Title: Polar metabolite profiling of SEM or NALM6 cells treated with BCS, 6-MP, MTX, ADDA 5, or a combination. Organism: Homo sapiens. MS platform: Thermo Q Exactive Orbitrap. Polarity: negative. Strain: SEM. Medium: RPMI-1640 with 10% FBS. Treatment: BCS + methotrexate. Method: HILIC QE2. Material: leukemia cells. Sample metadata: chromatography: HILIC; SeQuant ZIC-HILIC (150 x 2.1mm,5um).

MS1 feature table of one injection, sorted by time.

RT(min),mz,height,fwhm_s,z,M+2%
11.73,344.074,2.9e5,14,-,-
11.73,179.021,2.4e5,12,-,-
11.73,203.021,1.6e5,16,-,-
11.75,337.022,5.3e5,7,1,-
11.75,424.042,2.0e6,9,-,-
11.75,365.037,3.1e5,13,-,-
11.75,285.025,2.5e5,15,-,-
11.75,450.089,2.3e5,19,-,-
11.75,343.031,2.2e5,14,-,-
11.75,353.054,2.1e5,10,-,-
11.75,336.026,1.9e5,5,-,-
11.75,354.068,1.8e5,15,-,-
11.77,570.108,1.5e5,11,-,-
11.78,406.044,8.5e5,14,1,14
11.78,381.079,6.0e5,20,-,-
11.78,423.058,3.3e5,16,-,-
11.78,439.035,3.0e5,9,1,-
11.78,381.049,2.6e5,13,-,-
11.78,266.088,1.8e5,14,-,-
11.78,170.011,1.7e5,49,-,-
11.78,130.016,1.5e5,47,-,-
11.78,397.063,1.5e5,25,-,-
11.80,409.099,8.2e5,23,-,-
11.80,348.058,3.6e5,20,-,-
11.80,409.044,3.4e5,40,-,-
11.80,267.036,1.0e6,12,1,-
11.80,165.049,4.6e5,13,-,-
11.80,88.004,3.7e5,110,-,-
11.80,168.982,3.5e5,10,-,-
11.80,290.100,3.5e5,17,-,-
11.80,165.097,2.6e5,9,-,-
11.80,417.053,2.2e5,11,-,-
11.80,405.048,2.2e5,14,-,-
11.80,367.052,1.8e5,30,-,-
11.80,312.008,1.7e5,20,-,-
11.80,473.069,1.6e5,48,-,-
11.82,313.004,5.8e5,45,-,-
11.82,572.123,3.8e5,12,1,-
11.83,87.009,1.8e6,15,-,-
11.83,441.050,6.0e5,12,1,-
11.83,383.064,2.4e5,10,1,-
11.83,338.967,1.8e5,15,-,-
11.83,410.103,1.6e5,19,-,-
11.85,443.014,9.4e5,13,1,3
11.85,578.961,8.2e5,21,1,-
11.85,460.052,2.7e5,15,-,-
11.85,100.988,2.0e6,16,-,-
11.85,424.055,1.2e6,20,1,-
11.85,99.009,5.5e5,73,-,-
11.85,279.036,3.3e5,9,-,-
11.85,193.036,2.3e5,13,-,-
11.85,155.019,1.9e5,13,-,-
11.85,301.068,1.5e5,26,-,-
11.87,304.000,6.7e5,8,-,-
11.87,318.095,2.8e5,16,1,-
11.88,233.012,7.1e5,10,-,-
11.88,296.026,4.9e5,19,-,-
11.88,345.058,4.0e5,37,-,-
11.88,229.083,2.4e5,13,-,-
11.88,546.988,2.2e5,19,1,-
11.88,191.038,2.0e5,15,-,-
11.88,232.015,1.8e5,11,-,-
11.88,416.944,1.7e5,10,-,-
11.88,580.957,1.5e5,16,-,-
11.90,320.993,1.8e5,14,1,-
11.90,201.053,1.3e6,19,1,-
11.90,278.015,4.3e5,19,-,-
11.90,262.025,3.1e5,13,-,-
11.90,161.028,3.0e5,13,-,-
11.90,410.991,2.4e5,10,1,-
11.90,617.956,1.9e5,15,1,11
11.90,173.027,1.8e5,15,-,-
11.90,144.947,1.7e5,15,-,-
11.90,115.042,1.6e5,43,-,-
11.90,244.015,1.5e5,12,-,-
11.92,245.011,6.4e5,12,1,-
11.92,340.982,3.9e5,16,1,-
11.93,322.972,1.7e6,15,1,-
11.93,263.022,1.3e6,13,1,-
11.93,128.969,1.2e6,13,1,19
11.93,336.058,8.2e5,18,1,-
11.93,242.031,7.3e5,12,1,-
11.93,418.960,5.6e5,13,-,-
11.93,200.954,4.6e5,13,-,-
11.93,235.027,4.1e5,15,-,-
11.93,155.036,1.6e5,21,-,-
11.95,617.155,2.4e5,12,1,-
11.95,290.948,9.4e5,11,1,14
11.95,90.992,8.1e5,16,-,-
11.95,132.996,6.3e5,15,-,-
11.95,305.063,5.2e5,13,-,-
11.95,226.933,5.2e5,12,-,-
11.95,300.914,3.8e5,12,-,-
11.95,202.942,3.6e5,15,-,-
11.95,611.148,3.2e5,16,1,-
11.95,200.966,2.8e5,19,-,-
11.95,273.006,2.2e5,18,-,-
11.95,277.018,1.9e5,18,-,-
11.95,324.058,1.8e5,15,-,-
11.95,132.000,1.8e5,13,-,-
